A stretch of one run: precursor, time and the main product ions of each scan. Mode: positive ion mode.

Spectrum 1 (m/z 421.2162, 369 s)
135.081 / 7%; 242.003 / 5%;
309.857 / 7%; 330.803 / 8%;
341.265 / 100%; 342.277 / 12%;
358.255 / 6%; 365.147 / 10%;
386.882 / 6%; 390.225 / 7%;
401.172 / 10%; 406.279 / 5%;
415.239 / 8%; 419.178 / 20%

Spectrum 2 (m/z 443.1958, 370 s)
117.091 / 43%; 125.094 / 39%;
221.062 / 58%; 229.960 / 43%;
308.288 / 54%; 363.253 / 72%;
363.300 / 100%; 384.285 / 41%;
385.854 / 42%; 386.884 / 51%;
431.282 / 44%; 437.185 / 57%;
438.185 / 77%; 441.298 / 44%

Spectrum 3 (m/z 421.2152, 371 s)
276.999 / 13%; 297.204 / 11%;
308.905 / 10%; 315.189 / 9%;
341.265 / 100%; 341.325 / 9%;
342.269 / 44%; 376.890 / 10%;
378.354 / 13%; 383.195 / 10%;
401.172 / 11%; 402.174 / 10%;
417.216 / 10%; 419.178 / 20%

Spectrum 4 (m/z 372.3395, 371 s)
283.261 / 100%; 284.268 / 23%;
372.345 / 71%

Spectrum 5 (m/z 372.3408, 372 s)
90.090 / 3%; 283.262 / 85%;
284.265 / 17%; 372.345 / 100%

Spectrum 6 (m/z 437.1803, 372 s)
171.044 / 16%; 211.095 / 11%;
214.098 / 12%; 243.159 / 13%;
304.884 / 14%; 305.883 / 15%;
331.211 / 14%; 337.171 / 11%;
376.249 / 14%; 391.900 / 12%;
401.171 / 20%; 419.175 / 100%;
420.175 / 21%; 437.186 / 97%

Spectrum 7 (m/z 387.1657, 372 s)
154.928 / 7%; 174.938 / 8%;
189.111 / 8%; 190.952 / 20%;
271.168 / 9%; 313.890 / 13%;
329.890 / 12%; 333.172 / 10%;
351.141 / 7%; 352.148 / 12%;
369.164 / 100%; 370.161 / 18%;
371.185 / 7%; 372.178 / 12%

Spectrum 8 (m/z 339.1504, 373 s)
201.852 / 6%; 254.852 / 8%;
259.203 / 8%; 261.933 / 9%;
268.261 / 8%; 280.901 / 9%;
296.291 / 23%; 320.936 / 10%;
337.103 / 9%; 339.155 / 100%

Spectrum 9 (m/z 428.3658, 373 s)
309.277 / 100%; 310.281 / 20%

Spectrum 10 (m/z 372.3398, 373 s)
283.262 / 100%; 284.264 / 12%

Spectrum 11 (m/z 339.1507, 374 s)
142.938 / 100%; 145.083 / 15%;
175.128 / 43%; 199.046 / 35%;
267.948 / 37%; 279.150 / 36%;
296.287 / 64%; 299.967 / 39%;
314.968 / 14%; 316.951 / 30%;
321.235 / 31%; 330.881 / 48%;
337.099 / 59%; 337.227 / 27%

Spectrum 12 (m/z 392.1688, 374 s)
136.920 / 22%; 149.021 / 20%;
179.175 / 27%; 182.077 / 25%;
190.952 / 35%; 302.143 / 17%;
319.880 / 43%; 323.653 / 31%;
367.373 / 30%; 368.884 / 25%;
369.159 / 41%; 371.166 / 21%;
387.173 / 100%; 388.175 / 36%

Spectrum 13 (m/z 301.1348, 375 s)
188.146 / 57%; 189.167 / 38%;
196.869 / 33%; 207.057 / 100%;
222.910 / 54%; 233.194 / 87%;
275.147 / 85%; 276.162 / 32%;
283.164 / 45%; 291.036 / 70%;
293.163 / 77%

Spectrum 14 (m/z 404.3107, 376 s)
133.087 / 15%; 158.117 / 27%;
208.166 / 13%; 275.154 / 13%;
283.267 / 24%; 296.238 / 14%;
322.238 / 11%; 336.251 / 10%;
356.340 / 13%; 358.314 / 13%;
369.155 / 24%; 370.153 / 10%;
387.172 / 37%; 404.314 / 100%

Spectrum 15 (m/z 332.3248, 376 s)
91.054 / 7%; 96.016 / 10%;
119.085 / 7%; 211.059 / 4%;
240.265 / 100%; 241.273 / 28%;
245.876 / 14%; 283.921 / 13%;
293.168 / 11%; 301.180 / 16%;
301.901 / 8%; 327.021 / 5%

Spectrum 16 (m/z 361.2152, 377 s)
129.017 / 34%; 185.080 / 100%;
186.080 / 12%; 211.989 / 5%;
213.077 / 5%; 221.913 / 6%;
248.944 / 4%; 259.150 / 31%;
301.138 / 5%; 303.145 / 6%;
311.238 / 6%; 321.066 / 4%;
338.896 / 6%; 339.385 / 7%

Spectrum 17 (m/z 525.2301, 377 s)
158.094 / 33%; 225.148 / 60%;
227.199 / 66%; 233.066 / 25%;
243.169 / 49%; 251.078 / 33%;
261.174 / 53%; 266.844 / 27%;
414.977 / 24%; 439.858 / 24%;
445.284 / 100%; 463.299 / 41%;
508.016 / 24%; 522.329 / 23%

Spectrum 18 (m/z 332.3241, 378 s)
232.215 / 2%; 240.265 / 16%;
242.050 / 1%; 273.147 / 2%;
297.834 / 2%; 302.163 / 2%;
313.270 / 2%; 314.841 / 2%;
314.954 / 1%; 332.328 / 100%

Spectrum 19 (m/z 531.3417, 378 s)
133.084 / 2%; 239.146 / 2%;
330.956 / 2%; 350.690 / 3%;
366.993 / 2%; 387.808 / 2%;
434.795 / 2%; 451.301 / 2%;
451.370 / 3%; 499.013 / 2%;
503.604 / 2%; 507.488 / 3%;
519.506 / 3%; 531.349 / 100%

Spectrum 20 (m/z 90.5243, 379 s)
79.518 / 33%; 88.024 / 100%

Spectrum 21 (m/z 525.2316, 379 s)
89.062 / 32%; 162.117 / 34%;
227.197 / 100%; 251.080 / 50%;
275.089 / 28%; 284.887 / 28%;
331.213 / 33%; 371.668 / 27%;
401.254 / 30%; 419.271 / 50%;
445.280 / 75%; 507.801 / 29%;
507.998 / 29%; 509.364 / 44%

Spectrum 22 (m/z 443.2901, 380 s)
133.084 / 80%; 277.085 / 68%;
283.253 / 66%; 288.030 / 84%;
308.831 / 82%; 363.255 / 67%;
381.287 / 70%; 403.850 / 70%;
409.178 / 66%; 417.830 / 66%;
419.178 / 100%; 424.833 / 80%;
438.190 / 85%; 441.317 / 61%

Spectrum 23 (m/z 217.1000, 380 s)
109.098 / 28%; 123.113 / 100%;
135.056 / 72%; 167.022 / 53%;
199.100 / 86%

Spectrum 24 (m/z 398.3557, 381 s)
143.084 / 3%; 162.019 / 3%;
185.124 / 4%; 253.911 / 3%;
283.276 / 3%; 296.291 / 10%;
309.280 / 65%; 310.281 / 17%;
334.855 / 3%; 347.028 / 4%;
349.169 / 3%; 368.859 / 3%;
377.682 / 3%; 398.361 / 100%

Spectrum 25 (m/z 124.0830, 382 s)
105.003 / 100%

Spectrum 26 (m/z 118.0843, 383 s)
117.500 / 13%; 118.086 / 100%;
118.108 / 14%

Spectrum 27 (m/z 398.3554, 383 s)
239.054 / 4%; 296.296 / 7%;
308.040 / 5%; 309.277 / 100%;
310.282 / 17%; 353.316 / 5%

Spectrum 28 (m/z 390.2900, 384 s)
126.089 / 23%; 149.035 / 17%;
207.052 / 25%; 249.113 / 20%;
251.108 / 18%; 292.909 / 16%;
303.118 / 20%; 310.901 / 15%;
335.188 / 20%; 337.781 / 16%;
340.850 / 20%; 359.880 / 23%;
371.387 / 17%; 390.295 / 100%

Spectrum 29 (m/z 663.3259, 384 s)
89.058 / 43%; 107.074 / 25%;
123.115 / 24%; 229.134 / 24%;
283.266 / 32%; 301.270 / 27%;
333.181 / 25%; 335.867 / 28%;
361.104 / 30%; 502.832 / 32%;
525.827 / 30%; 543.386 / 100%;
566.019 / 26%; 648.781 / 29%

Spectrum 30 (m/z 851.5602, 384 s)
133.086 / 13%; 232.127 / 7%;
252.073 / 6%; 301.926 / 7%;
328.190 / 7%; 399.975 / 7%;
666.402 / 8%; 771.360 / 7%;
775.628 / 7%; 795.046 / 7%;
807.993 / 12%; 809.065 / 11%;
848.830 / 6%; 851.573 / 100%

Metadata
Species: Homo sapiens
Instrument: maXis
Method: C18 reverse phase, ESI positive, maXis
Extract: ethanol-water 1:1
Clinical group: healthy
Material: facial skin swab
Data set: Shiseido skin samples
MassIVE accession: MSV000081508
